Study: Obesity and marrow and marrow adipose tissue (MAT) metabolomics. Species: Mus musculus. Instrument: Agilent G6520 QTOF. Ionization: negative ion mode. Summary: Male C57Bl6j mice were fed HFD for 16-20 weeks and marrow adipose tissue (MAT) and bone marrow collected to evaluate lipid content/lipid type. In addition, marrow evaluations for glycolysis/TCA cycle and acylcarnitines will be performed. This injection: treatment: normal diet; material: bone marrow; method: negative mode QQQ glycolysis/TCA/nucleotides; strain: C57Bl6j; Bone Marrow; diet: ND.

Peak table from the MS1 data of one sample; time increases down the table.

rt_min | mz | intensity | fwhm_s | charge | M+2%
12.35 | 476.925 | 1.4e3 | 18 | - | -
12.35 | 315.898 | 1.3e3 | 6 | - | -
12.35 | 760.973 | 1.2e3 | 14 | - | -
12.37 | 530.041 | 3.5e3 | 18 | 1 | -
12.37 | 609.981 | 1.6e3 | 11 | - | -
12.37 | 957.515 | 1.1e3 | 13 | 2 | -
12.39 | 552.023 | 3.0e3 | 18 | - | -
12.39 | 546.016 | 2.5e3 | 12 | 1 | -
12.39 | 567.998 | 2.5e3 | 13 | 1 | -
12.39 | 412.118 | 1.3e3 | 25 | - | -
12.39 | 759.015 | 1.2e3 | 8 | - | -
12.40 | 643.937 | 1.3e3 | 6 | - | -
12.44 | 273.994 | 1.4e3 | 19 | - | -
12.45 | 228.049 | 3.4e3 | 17 | - | -
12.45 | 129.036 | 3.2e3 | 16 | - | -
12.45 | 550.064 | 2.7e3 | 9 | 1 | -
12.47 | 528.082 | 3.6e3 | 11 | 1 | -
12.47 | 623.997 | 2.9e3 | 12 | 1 | 47
12.47 | 789.004 | 2.7e3 | 11 | 1 | 37
12.47 | 208.021 | 2.3e3 | 22 | - | -
12.47 | 186.001 | 1.9e3 | 18 | - | -
12.47 | 830.989 | 1.5e3 | 9 | - | -
12.47 | 757.056 | 1.4e3 | 12 | - | -
12.47 | 566.871 | 1.1e3 | 13 | - | -
12.49 | 639.971 | 4.4e3 | 12 | 1 | 61
12.49 | 655.945 | 3.9e3 | 12 | 1 | 65
12.49 | 417.006 | 3.1e3 | 15 | - | -
12.49 | 377.016 | 3.0e3 | 8 | - | -
12.49 | 223.994 | 2.4e3 | 17 | - | -
12.49 | 283.950 | 2.3e3 | 20 | - | -
12.49 | 751.047 | 2.0e3 | 10 | 1 | -
12.49 | 715.898 | 1.7e3 | 14 | - | -
12.49 | 673.916 | 1.5e3 | 11 | - | -
12.49 | 735.075 | 1.3e3 | 10 | - | -
12.49 | 906.915 | 1.1e3 | 10 | - | -
12.50 | 243.959 | 4.8e3 | 18 | - | -
12.50 | 597.986 | 4.4e3 | 11 | 1 | 35
12.50 | 576.004 | 3.4e3 | 10 | - | -
12.50 | 773.030 | 2.8e3 | 10 | 1 | -
12.50 | 490.938 | 2.4e3 | 16 | - | -
12.50 | 221.977 | 2.2e3 | 18 | - | -
12.50 | 846.962 | 2.1e3 | 11 | 1 | -
12.50 | 862.936 | 1.6e3 | 11 | 1 | 82
12.50 | 767.023 | 1.6e3 | 10 | 1 | 41
12.50 | 804.977 | 1.6e3 | 11 | - | -
12.50 | 617.987 | 1.4e3 | 10 | - | -
12.52 | 250.032 | 4.4e3 | 21 | - | -
12.52 | 299.920 | 3.0e3 | 13 | - | -
12.52 | 103.060 | 2.2e3 | 15 | - | -
12.52 | 492.935 | 1.5e3 | 11 | - | -
12.52 | 260.025 | 1.3e3 | 11 | - | -
12.52 | 878.911 | 1.2e3 | 12 | - | -
12.52 | 980.021 | 1.2e3 | 14 | - | -
12.52 | 633.962 | 1.0e3 | 11 | - | -
12.54 | 522.886 | 2.6e3 | 14 | - | -
12.54 | 508.909 | 2.4e3 | 16 | - | -
12.54 | 671.920 | 2.1e3 | 12 | 1 | -
12.54 | 466.924 | 1.9e3 | 16 | - | -
12.54 | 430.985 | 1.1e3 | 16 | - | -
12.54 | 789.837 | 1.1e3 | 7 | - | -
12.55 | 406.969 | 4.4e3 | 13 | 1 | 26
12.55 | 450.950 | 4.0e3 | 14 | - | -
12.55 | 301.919 | 2.4e3 | 17 | - | -
12.55 | 524.884 | 2.2e3 | 13 | - | -
12.55 | 713.903 | 2.0e3 | 12 | 1 | -
12.55 | 697.931 | 1.5e3 | 14 | - | -
12.55 | 731.874 | 1.5e3 | 11 | - | -
12.55 | 582.842 | 1.4e3 | 15 | - | -
12.55 | 339.924 | 1.1e3 | 8 | - | -
12.55 | 359.875 | 1.1e3 | 17 | - | -
12.57 | 506.913 | 3.9e3 | 14 | - | -
12.57 | 464.928 | 3.6e3 | 14 | - | -
12.57 | 281.970 | 2.9e3 | 14 | - | -
12.57 | 315.895 | 2.6e3 | 17 | - | -
12.57 | 289.967 | 2.3e3 | 22 | - | -
12.57 | 613.960 | 1.7e3 | 12 | - | -
12.57 | 305.942 | 1.6e3 | 16 | - | -
12.57 | 729.879 | 1.4e3 | 14 | - | -
12.59 | 259.933 | 2.1e3 | 17 | - | -
12.59 | 355.889 | 1.1e3 | 13 | - | -
12.60 | 257.936 | 4.8e3 | 16 | - | -
12.60 | 317.893 | 2.1e3 | 14 | - | -
12.60 | 373.854 | 1.6e3 | 13 | - | -
12.60 | 564.872 | 1.4e3 | 15 | - | -
12.60 | 580.847 | 1.2e3 | 12 | - | -
12.60 | 379.874 | 1.2e3 | 14 | - | -
12.62 | 363.901 | 1.7e3 | 19 | - | -
12.62 | 357.882 | 1.7e3 | 19 | - | -
12.62 | 375.852 | 1.5e3 | 14 | - | -
12.62 | 347.928 | 1.4e3 | 20 | - | -
12.62 | 297.928 | 1.3e3 | 15 | - | -
12.62 | 911.466 | 1.3e3 | 14 | 2 | -
12.62 | 359.880 | 1.2e3 | 13 | - | -
12.64 | 421.862 | 1.3e3 | 14 | - | -
12.64 | 391.825 | 1.1e3 | 8 | - | -
12.69 | 286.917 | 1.1e3 | 15 | - | -
12.70 | 198.895 | 1.6e3 | 13 | - | -
12.70 | 468.703 | 1.1e3 | 8 | - | -
12.70 | 154.916 | 1.1e3 | 8 | - | -
12.72 | 118.970 | 1.4e3 | 58 | - | -
